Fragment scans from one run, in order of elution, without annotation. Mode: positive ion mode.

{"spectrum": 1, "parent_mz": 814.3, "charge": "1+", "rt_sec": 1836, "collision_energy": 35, "Mz": [796.3, 521.2, 318.1, 496.9, 652.5, 336.1, 449.3, 607.2, 672.7, 532.3, 670.5, 601.4, 512.3, 724.2, 687.1, 669.5, 295.8, 697.0, 339.2, 479.2, 457.4, 722.0, 539.3, 462.2, 625.5], "I": [100, 69, 22, 11, 11, 8, 7, 6, 5, 5, 5, 4, 4, 4, 4, 4, 4, 3, 2, 2, 1, 1, 1, 1, 1]}

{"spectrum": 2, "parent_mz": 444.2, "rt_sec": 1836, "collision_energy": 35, "Mz": [229.1, 435.2, 231.1, 393.3, 300.2, 436.9, 392.3, 426.0, 212.4, 398.0, 435.9, 232.4, 400.4, 297.5, 427.3], "I": [100, 64, 31, 22, 19, 16, 13, 9, 8, 7, 7, 6, 5, 4, 2]}

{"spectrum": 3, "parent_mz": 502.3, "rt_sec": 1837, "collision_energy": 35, "Mz": [389.3, 371.2, 484.4, 485.3, 271.0, 354.2, 459.8, 458.4, 403.4, 467.4, 440.5, 438.8, 442.0, 402.4, 372.2, 493.5, 215.1, 492.7, 336.7, 355.1, 387.0, 385.3, 327.5, 243.6, 287.3, 229.1, 356.5, 390.4], "I": [100, 13, 12, 10, 7, 7, 6, 5, 5, 5, 4, 4, 4, 3, 3, 3, 3, 2, 2, 2, 2, 2, 2, 2, 1, 1, 1, 1]}

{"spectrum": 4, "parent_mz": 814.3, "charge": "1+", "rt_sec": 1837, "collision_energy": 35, "Mz": [796.1, 521.0, 479.4, 777.5, 751.2, 336.3, 461.5, 774.7, 496.9, 318.2, 371.1], "I": [100, 68, 15, 12, 12, 10, 7, 7, 6, 5, 4]}

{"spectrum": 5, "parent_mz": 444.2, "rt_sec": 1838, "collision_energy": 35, "Mz": [434.9, 229.2, 231.1, 244.1, 436.2, 232.2, 426.5, 399.9, 414.3, 373.7, 354.2, 395.7, 230.2, 389.1, 344.5, 388.3, 427.4, 407.3, 429.8, 205.1, 285.3, 238.9, 329.1, 187.2, 382.4, 218.2, 312.2, 247.1], "I": [100, 72, 25, 19, 16, 13, 9, 7, 6, 5, 5, 5, 4, 4, 4, 3, 3, 3, 3, 3, 3, 3, 2, 2, 2, 2, 2, 2]}

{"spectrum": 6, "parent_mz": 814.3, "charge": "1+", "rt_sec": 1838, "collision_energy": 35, "Mz": [776.0, 318.2, 796.7, 319.2, 797.4, 522.0], "I": [100, 55, 42, 10, 10, 7]}

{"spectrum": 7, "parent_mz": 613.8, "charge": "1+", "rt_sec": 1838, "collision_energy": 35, "Mz": [550.4, 595.8, 604.9, 605.5, 525.5, 314.4, 551.2, 498.4, 547.5, 244.4, 373.6, 485.7, 587.9, 294.2, 465.3, 585.7, 420.2, 213.0, 606.4, 260.2, 422.6, 332.4, 249.9, 459.4, 398.3, 579.6, 315.1, 536.0], "I": [100, 78, 66, 64, 35, 31, 30, 28, 26, 24, 21, 16, 16, 16, 16, 16, 15, 15, 14, 13, 13, 13, 12, 12, 11, 11, 11, 10]}

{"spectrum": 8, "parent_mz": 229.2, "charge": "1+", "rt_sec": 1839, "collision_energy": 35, "Mz": [115.9, 69.9, 183.1, 211.0, 86.0], "I": [100, 19, 13, 9, 4]}

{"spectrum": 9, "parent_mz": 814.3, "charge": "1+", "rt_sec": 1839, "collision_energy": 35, "Mz": [318.1, 797.1, 319.1, 686.5, 522.1], "I": [100, 91, 27, 16, 14]}

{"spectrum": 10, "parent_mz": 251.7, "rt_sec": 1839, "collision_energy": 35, "Mz": [242.7, 206.2, 86.0, 215.1, 234.2, 233.1, 245.2, 154.0, 229.0, 195.2, 132.1, 165.5, 187.0, 142.1, 197.7, 138.2, 243.8, 227.8, 215.9, 219.8, 235.0, 110.0, 246.2, 186.1, 87.0, 178.1, 155.0, 209.1], "I": [100, 32, 28, 27, 12, 10, 9, 9, 7, 5, 5, 4, 4, 4, 4, 3, 3, 3, 3, 3, 2, 2, 2, 2, 1, 1, 1, 1]}

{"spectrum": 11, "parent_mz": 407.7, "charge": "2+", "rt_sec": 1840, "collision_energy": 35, "Mz": [497.1, 318.2, 390.3, 479.1, 398.4, 353.6, 228.0, 344.3, 261.2, 294.0, 363.3, 499.2, 471.4, 372.7, 244.2, 482.2, 590.4, 147.1, 388.1, 664.3, 520.8, 405.6, 354.3, 276.1, 275.3, 377.6, 558.9, 348.2], "I": [100, 70, 15, 13, 11, 11, 10, 10, 9, 7, 7, 6, 5, 4, 4, 4, 4, 4, 4, 4, 4, 4, 4, 4, 3, 3, 2, 2]}

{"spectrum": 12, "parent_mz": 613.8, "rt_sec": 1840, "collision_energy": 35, "Mz": [595.8, 550.2, 244.2, 605.4, 594.8, 314.9, 603.5, 398.2, 459.4, 446.5, 596.6, 422.1, 336.2, 354.4, 582.0, 397.3, 570.9, 575.3, 485.9, 569.7, 499.3, 386.2, 406.9, 604.4, 525.3, 513.0, 340.3, 576.6], "I": [100, 89, 87, 76, 75, 70, 65, 39, 37, 33, 29, 28, 24, 23, 22, 21, 21, 21, 21, 18, 18, 17, 16, 15, 14, 14, 12, 12]}

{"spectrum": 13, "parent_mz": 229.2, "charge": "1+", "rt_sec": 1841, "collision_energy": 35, "Mz": [115.9, 69.9, 183.1, 211.1, 86.0, 129.0], "I": [100, 12, 10, 5, 5, 2]}

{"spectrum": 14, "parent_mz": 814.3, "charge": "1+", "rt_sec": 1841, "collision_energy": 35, "Mz": [522.2, 521.1, 797.1, 796.3, 318.4, 319.4, 335.6, 688.8], "I": [100, 94, 42, 38, 21, 10, 9, 8]}

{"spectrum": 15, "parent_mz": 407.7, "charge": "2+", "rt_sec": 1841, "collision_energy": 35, "Mz": [497.1, 318.3, 398.6, 479.2, 389.1, 390.2, 317.6, 227.9, 279.2, 554.1, 362.2, 569.9, 382.0, 539.0, 362.9, 440.0, 376.7, 364.3, 261.1, 168.0, 336.4, 204.2, 186.8, 305.8, 233.8, 259.2, 331.6, 348.3], "I": [100, 64, 16, 15, 14, 13, 11, 8, 5, 5, 5, 5, 4, 4, 4, 4, 3, 3, 3, 3, 3, 2, 2, 2, 2, 2, 2, 2]}

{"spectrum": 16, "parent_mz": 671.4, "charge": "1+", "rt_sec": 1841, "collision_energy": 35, "Mz": [428.2, 429.3, 355.3, 272.2, 354.3, 654.3, 300.2, 356.3, 372.3, 567.0, 636.5, 244.2, 655.5, 411.3, 226.2, 255.1, 384.2, 301.1, 273.4, 412.2, 517.9, 614.6, 283.2, 573.5, 496.6, 543.3, 227.2, 574.4], "I": [100, 75, 65, 43, 42, 40, 40, 33, 27, 27, 23, 22, 19, 15, 15, 14, 11, 11, 9, 9, 9, 7, 7, 7, 7, 7, 6, 6]}

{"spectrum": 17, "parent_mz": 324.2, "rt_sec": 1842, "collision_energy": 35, "Mz": [268.2, 264.2, 307.3, 212.2, 283.1, 306.0, 265.1], "I": [100, 2, 2, 1, 1, 1, 1]}

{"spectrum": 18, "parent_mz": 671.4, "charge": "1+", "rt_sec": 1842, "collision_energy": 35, "Mz": [428.2, 355.4, 272.2, 300.2, 654.5, 354.3, 411.4, 244.1, 255.2, 372.3, 653.6, 525.2, 383.1, 636.5, 573.4, 410.4, 485.4, 337.2, 543.3, 208.1, 226.2, 507.5, 210.2, 473.8, 412.5, 367.3, 429.4, 227.1], "I": [100, 57, 49, 46, 31, 30, 25, 20, 19, 17, 11, 7, 7, 6, 6, 6, 5, 5, 5, 4, 4, 4, 3, 3, 3, 3, 2, 2]}

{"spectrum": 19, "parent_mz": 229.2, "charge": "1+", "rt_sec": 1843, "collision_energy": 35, "Mz": [115.9, 70.0, 183.1, 211.1, 86.0], "I": [100, 20, 10, 6, 4]}

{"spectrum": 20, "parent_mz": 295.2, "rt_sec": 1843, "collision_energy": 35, "Mz": [286.3, 201.1, 173.1, 274.5, 277.3, 283.9, 278.1, 289.7, 237.1, 249.5, 280.1, 202.1, 263.1, 251.4, 288.6, 178.2, 260.4, 196.1, 276.1, 196.7], "I": [100, 87, 34, 21, 8, 7, 5, 4, 3, 3, 3, 3, 2, 2, 1, 1, 1, 1, 1, 1]}

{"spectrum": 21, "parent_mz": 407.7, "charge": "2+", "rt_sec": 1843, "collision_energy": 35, "Mz": [497.0, 318.1, 479.2, 399.3, 497.8, 293.5, 227.3, 390.3, 228.0, 344.4, 346.2, 147.2, 398.2, 369.9, 260.2, 319.1, 210.0, 310.2, 389.2, 350.3, 130.0, 538.8, 324.4, 261.1, 294.4, 268.3, 361.0, 380.2], "I": [100, 70, 15, 7, 7, 6, 6, 5, 5, 5, 4, 4, 4, 4, 3, 3, 3, 3, 3, 3, 3, 2, 2, 2, 2, 2, 2, 2]}

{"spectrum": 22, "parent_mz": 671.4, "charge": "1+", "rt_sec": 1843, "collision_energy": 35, "Mz": [428.2, 355.3, 429.4, 300.2, 354.3, 272.1, 654.4, 372.2, 566.8, 244.2, 411.3, 636.4, 273.3, 301.2, 655.5, 356.3, 255.2, 412.2, 623.8, 373.2, 525.4, 637.3, 227.3, 208.2, 226.2, 544.4, 317.2, 395.1], "I": [100, 62, 43, 32, 31, 31, 27, 23, 20, 19, 18, 17, 16, 13, 12, 12, 11, 9, 8, 7, 7, 7, 6, 6, 6, 6, 5, 4]}

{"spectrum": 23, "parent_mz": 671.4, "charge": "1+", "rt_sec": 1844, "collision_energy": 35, "Mz": [428.3, 272.3, 300.1, 355.4, 354.4, 654.4, 244.3, 372.4, 411.3, 636.3, 255.4, 653.5, 226.0, 383.3, 280.8, 410.7, 253.3, 485.6, 283.2, 208.2, 227.3, 637.7, 573.5, 210.2, 626.6, 412.5, 429.4, 284.1], "I": [100, 47, 43, 41, 30, 25, 20, 19, 17, 14, 12, 8, 8, 6, 6, 5, 5, 5, 4, 4, 3, 3, 3, 3, 3, 3, 3, 3]}

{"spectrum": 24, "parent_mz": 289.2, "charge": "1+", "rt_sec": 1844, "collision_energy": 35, "Mz": [175.1, 271.2, 229.1, 255.2, 230.2, 272.1, 158.1, 116.0, 115.0, 211.2, 113.0, 243.3, 140.0, 114.0, 157.1, 254.2, 279.7, 209.3, 172.0, 265.0, 184.0], "I": [100, 52, 30, 24, 24, 14, 11, 8, 8, 6, 4, 4, 4, 4, 4, 4, 2, 1, 1, 1, 1]}

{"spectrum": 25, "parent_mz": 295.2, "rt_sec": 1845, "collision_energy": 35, "Mz": [201.0, 286.3, 173.1, 274.5, 289.5, 277.3, 283.9, 280.3, 278.2, 251.4, 202.0, 196.1, 275.9, 269.3, 120.0, 263.4, 247.7, 272.2, 288.0, 271.4, 236.3, 206.2, 233.5, 227.6], "I": [100, 97, 51, 36, 15, 14, 8, 7, 6, 4, 3, 3, 3, 2, 2, 2, 2, 2, 2, 2, 1, 1, 1, 1]}

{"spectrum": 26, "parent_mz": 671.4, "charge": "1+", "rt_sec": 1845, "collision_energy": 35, "Mz": [428.3, 355.3, 429.3, 300.1, 354.2, 272.2, 654.5, 244.3, 411.4, 655.5, 372.4, 566.9, 373.4, 356.3, 412.3, 226.3, 208.2, 624.1, 301.2, 273.1, 297.0, 626.4, 394.2, 283.2, 637.6, 525.5, 492.3, 410.4], "I": [100, 54, 44, 43, 41, 28, 21, 21, 20, 17, 17, 17, 15, 13, 11, 11, 11, 10, 8, 8, 7, 6, 6, 6, 6, 5, 5, 5]}

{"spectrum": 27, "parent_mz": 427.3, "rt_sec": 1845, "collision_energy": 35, "Mz": [314.3, 217.2, 409.4, 211.1, 417.0, 183.2, 308.1, 391.2, 408.7, 318.2, 199.1, 354.1, 363.6, 420.5, 311.1, 269.1, 296.1, 373.4, 284.6, 336.4, 386.2, 263.2, 350.2, 398.9, 228.0, 344.7, 126.0, 361.1], "I": [100, 85, 68, 65, 13, 13, 8, 6, 5, 4, 4, 3, 3, 2, 2, 2, 2, 2, 2, 2, 2, 1, 1, 1, 1, 1, 1, 1]}

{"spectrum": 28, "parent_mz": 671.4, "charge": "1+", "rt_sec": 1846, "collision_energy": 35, "Mz": [428.2, 354.2, 300.1, 355.4, 272.2, 654.5, 372.4, 411.4, 636.4, 244.3, 226.1, 255.0, 635.8, 543.5, 410.7, 653.4, 394.4, 336.3, 400.5, 271.5, 573.4, 209.9, 581.0, 367.5, 349.3, 607.4, 283.2, 462.0], "I": [100, 35, 35, 34, 24, 24, 24, 12, 11, 9, 9, 6, 5, 5, 5, 5, 3, 3, 3, 3, 3, 3, 2, 2, 2, 2, 2, 2]}

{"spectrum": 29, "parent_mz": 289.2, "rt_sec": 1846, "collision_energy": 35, "Mz": [175.2, 271.2, 230.2, 229.1, 255.2, 158.0, 272.2, 254.1, 116.0, 115.0, 157.2, 211.0, 114.1, 243.1, 113.0, 280.1, 172.0, 185.4, 184.0, 130.1, 260.9], "I": [100, 48, 26, 26, 13, 11, 10, 9, 8, 6, 5, 4, 4, 3, 3, 2, 2, 1, 1, 1, 1]}

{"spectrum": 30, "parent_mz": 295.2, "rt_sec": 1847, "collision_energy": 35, "Mz": [286.3, 201.1, 173.1, 274.5, 277.2, 278.1, 280.2, 289.6, 263.1, 283.6, 196.3, 288.1, 272.4, 269.3, 291.9, 251.4, 202.1, 148.1, 288.9, 276.0, 211.0, 233.0], "I": [100, 92, 44, 42, 14, 14, 10, 8, 3, 2, 2, 2, 2, 2, 2, 2, 1, 1, 1, 1, 1, 1]}

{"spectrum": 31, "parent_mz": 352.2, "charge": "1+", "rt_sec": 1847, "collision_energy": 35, "Mz": [278.1, 277.1, 250.2, 334.9, 343.7, 249.2, 238.0, 308.5], "I": [100, 27, 4, 3, 2, 1, 1, 1]}

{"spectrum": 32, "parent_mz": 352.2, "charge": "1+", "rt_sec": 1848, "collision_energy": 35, "Mz": [277.1, 249.1], "I": [100, 5]}

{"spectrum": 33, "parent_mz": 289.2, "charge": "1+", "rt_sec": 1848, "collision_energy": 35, "Mz": [175.1, 271.2, 229.2, 230.2, 255.2, 272.2, 157.9, 115.0, 116.1, 211.2, 254.3, 243.1, 113.0, 279.9, 172.1, 113.9, 281.0, 247.3, 257.7, 227.1, 185.9], "I": [100, 52, 28, 24, 20, 14, 13, 9, 9, 6, 5, 4, 3, 3, 2, 2, 2, 2, 1, 1, 1]}

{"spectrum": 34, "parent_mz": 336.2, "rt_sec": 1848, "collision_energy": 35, "Mz": [327.8, 324.4, 329.9, 300.1, 320.5, 272.2, 318.3, 314.6, 244.3, 292.1, 170.1], "I": [100, 14, 7, 5, 4, 4, 2, 2, 2, 1, 1]}

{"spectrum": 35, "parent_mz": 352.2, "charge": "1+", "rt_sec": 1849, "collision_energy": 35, "Mz": [277.2, 249.1], "I": [100, 5]}

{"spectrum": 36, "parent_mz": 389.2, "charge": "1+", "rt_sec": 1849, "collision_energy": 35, "Mz": [371.2, 240.1, 260.1, 258.1, 242.2, 243.1, 372.3, 353.6, 354.4, 241.1, 276.1, 201.0], "I": [100, 30, 13, 7, 6, 4, 3, 3, 2, 2, 2, 1]}

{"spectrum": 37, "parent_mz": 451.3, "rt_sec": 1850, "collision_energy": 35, "Mz": [434.3, 338.3, 320.3, 275.2, 157.1, 321.3, 435.4, 415.4, 261.1, 292.3, 392.4, 322.4, 303.2, 233.2, 397.1, 407.3, 393.9, 416.6, 391.4, 286.2, 260.1, 295.1, 405.6, 309.3, 441.8], "I": [100, 78, 50, 13, 13, 12, 10, 9, 6, 6, 4, 4, 4, 4, 4, 4, 3, 3, 2, 2, 2, 2, 1, 1, 1]}

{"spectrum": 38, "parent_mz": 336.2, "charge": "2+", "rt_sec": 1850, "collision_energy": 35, "Mz": [327.8, 437.5, 324.3, 328.4, 428.9, 329.8, 372.2, 485.3, 300.2, 320.3, 170.1, 540.2, 316.2, 272.2, 486.5, 276.8, 314.7, 243.9, 373.2, 436.8, 318.2, 132.0, 523.4, 325.2, 291.8, 446.3, 301.1, 319.1], "I": [100, 28, 27, 23, 17, 11, 10, 4, 4, 4, 3, 3, 2, 2, 2, 2, 2, 2, 2, 2, 2, 2, 2, 1, 1, 1, 1, 1]}

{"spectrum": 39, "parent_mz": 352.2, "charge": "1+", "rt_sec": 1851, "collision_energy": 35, "Mz": [277.1, 249.2, 335.1, 334.1], "I": [100, 5, 1, 1]}

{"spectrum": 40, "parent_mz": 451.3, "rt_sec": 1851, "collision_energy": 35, "Mz": [434.3, 338.2, 320.2, 321.3, 415.4, 275.2, 303.3, 292.3, 433.3, 261.2, 157.1, 295.2, 392.3, 233.1, 339.2, 393.8, 139.9, 260.4, 441.7, 391.4, 380.1, 435.2, 394.5, 286.1, 419.5, 336.5, 322.4, 362.0], "I": [100, 66, 38, 13, 13, 12, 11, 8, 7, 7, 6, 6, 5, 3, 3, 3, 2, 2, 2, 2, 2, 2, 2, 1, 1, 1, 1, 1]}

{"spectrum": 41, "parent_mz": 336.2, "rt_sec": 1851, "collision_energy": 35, "Mz": [327.8, 324.3, 329.8, 300.1, 314.8, 320.5, 272.3, 286.2, 291.8, 318.3, 170.1, 309.0, 132.0, 244.2, 314.2, 301.1], "I": [100, 38, 9, 6, 6, 4, 3, 3, 3, 2, 2, 1, 1, 1, 1, 1]}

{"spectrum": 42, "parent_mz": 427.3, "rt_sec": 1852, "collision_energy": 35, "Mz": [314.3, 217.1, 211.1, 409.3, 199.1, 308.3, 183.1, 391.3, 417.3, 418.7, 298.3, 279.9, 399.6, 353.3, 386.2, 365.1, 384.5, 411.5, 292.4, 373.3, 380.9, 278.0, 263.3, 296.4, 318.1, 404.9, 264.2], "I": [100, 85, 67, 67, 13, 12, 10, 7, 6, 6, 4, 4, 3, 3, 2, 2, 2, 2, 2, 1, 1, 1, 1, 1, 1, 1, 1]}

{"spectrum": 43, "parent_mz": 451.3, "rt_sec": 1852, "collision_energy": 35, "Mz": [434.3, 338.2, 320.3, 433.6, 321.3, 415.3, 303.2, 275.2, 157.1, 394.2, 261.1, 292.3, 435.4, 441.7, 295.1, 416.4, 392.3, 361.8, 233.2, 140.0, 388.3, 405.2, 339.4, 260.1, 442.5], "I": [100, 66, 44, 19, 15, 12, 11, 11, 8, 7, 7, 7, 4, 4, 4, 3, 3, 2, 2, 2, 2, 2, 2, 1, 1]}

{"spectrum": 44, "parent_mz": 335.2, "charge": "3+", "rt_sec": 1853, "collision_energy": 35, "Mz": [324.0, 437.0, 428.4, 314.4, 429.0, 320.2, 286.1, 308.7, 291.6, 317.6, 132.1, 446.1, 372.9, 420.4, 438.0, 329.8, 282.6, 324.8, 364.6, 379.9, 494.0, 357.4, 419.7, 745.0, 456.6, 429.8], "I": [100, 100, 35, 15, 14, 10, 9, 8, 6, 5, 5, 5, 4, 3, 3, 3, 2, 2, 2, 2, 2, 2, 1, 1, 1, 1]}

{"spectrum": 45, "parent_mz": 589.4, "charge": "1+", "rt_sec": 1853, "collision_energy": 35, "Mz": [476.4, 374.3, 458.4, 572.5, 372.2, 571.3, 545.5, 423.3, 241.2, 475.8, 258.3, 477.3, 555.4, 354.1, 568.7, 527.3, 506.9, 554.5, 553.2, 352.1, 396.3, 227.8, 500.4, 524.7, 288.2, 201.1, 413.1, 454.9], "I": [100, 25, 21, 16, 13, 7, 7, 6, 4, 4, 4, 4, 4, 4, 4, 3, 3, 3, 3, 3, 3, 2, 2, 2, 2, 2, 2, 2]}

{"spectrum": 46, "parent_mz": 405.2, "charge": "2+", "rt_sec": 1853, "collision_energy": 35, "Mz": [566.4, 244.1, 396.5, 567.4, 663.4, 548.3, 332.3, 387.5, 382.9, 549.4, 147.0, 645.6, 664.4, 227.1, 251.2, 559.4, 245.2, 318.5, 340.8, 388.3, 472.4, 129.9, 679.3, 680.9, 357.3, 397.4, 323.3, 341.5], "I": [100, 55, 23, 20, 16, 14, 8, 7, 6, 4, 4, 3, 3, 3, 3, 2, 2, 2, 2, 2, 1, 1, 1, 1, 1, 1, 1, 1]}

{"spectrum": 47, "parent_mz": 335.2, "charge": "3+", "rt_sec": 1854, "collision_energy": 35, "Mz": [437.0, 324.0, 428.5, 314.4, 320.0, 286.0, 420.0, 291.7, 132.1, 308.9, 446.2, 438.0, 318.1, 329.5, 380.1, 315.6, 364.5, 280.5, 324.8, 429.6, 325.7, 372.9, 357.3], "I": [100, 95, 63, 12, 12, 9, 7, 6, 6, 6, 5, 4, 3, 3, 3, 2, 2, 2, 2, 2, 1, 1, 1]}

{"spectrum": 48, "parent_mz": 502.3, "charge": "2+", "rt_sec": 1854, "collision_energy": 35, "Mz": [493.8, 875.6, 438.5, 436.9, 357.2, 747.4, 494.5, 647.5, 876.7, 629.5, 588.4, 445.9, 630.5, 748.5, 484.6, 428.4, 456.4, 430.0, 419.8, 548.5, 257.2, 389.4, 476.5, 226.3, 648.4, 760.8, 373.0, 744.6], "I": [100, 67, 65, 58, 44, 42, 34, 27, 23, 23, 21, 19, 17, 17, 12, 11, 10, 10, 8, 8, 7, 7, 7, 7, 6, 6, 6, 6]}

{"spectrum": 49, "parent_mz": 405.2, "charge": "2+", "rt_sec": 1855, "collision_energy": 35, "Mz": [566.4, 244.1, 396.6, 567.4, 663.5, 548.4, 245.2, 397.4, 388.0, 387.2, 147.1, 453.3, 357.2, 664.4, 332.4, 681.6, 340.6, 549.5, 394.6, 227.1, 645.3, 450.1, 309.5, 341.4, 269.5, 696.4, 559.4, 513.3], "I": [100, 47, 20, 20, 16, 14, 5, 4, 4, 4, 4, 3, 3, 3, 2, 2, 2, 2, 1, 1, 1, 1, 1, 1, 1, 1, 1, 1]}

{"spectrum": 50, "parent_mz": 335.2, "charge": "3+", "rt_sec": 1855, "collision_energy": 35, "Mz": [437.1, 324.0, 428.5, 320.0, 314.5, 286.0, 329.5, 291.7, 437.9, 308.9, 446.0, 132.0, 327.8, 318.1, 429.4, 280.4, 420.0, 372.5, 276.6, 316.4, 381.4, 380.1, 371.3, 315.6], "I": [100, 100, 47, 14, 13, 12, 9, 9, 8, 6, 6, 5, 5, 4, 4, 3, 2, 2, 1, 1, 1, 1, 1, 1]}

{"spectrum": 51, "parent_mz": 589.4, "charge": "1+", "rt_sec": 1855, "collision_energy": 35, "Mz": [476.4, 372.3, 441.4, 374.3, 571.4, 458.5, 572.4, 558.7, 573.5, 430.4, 271.2, 260.1, 456.8, 293.4, 241.2, 275.2, 543.5, 389.4, 527.7, 284.5, 240.2, 357.4, 302.3, 446.0, 229.0, 213.3, 242.3, 379.0], "I": [100, 15, 14, 14, 12, 11, 11, 8, 5, 4, 4, 4, 3, 3, 3, 3, 3, 2, 2, 2, 2, 2, 2, 2, 1, 1, 1, 1]}

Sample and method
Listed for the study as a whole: food metagenome, blank sample
Instrument: LTQ-FT (Thermo Fisher Scientific)
Sample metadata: food: Cheese (Parmesan); organism: food metagenome
Study: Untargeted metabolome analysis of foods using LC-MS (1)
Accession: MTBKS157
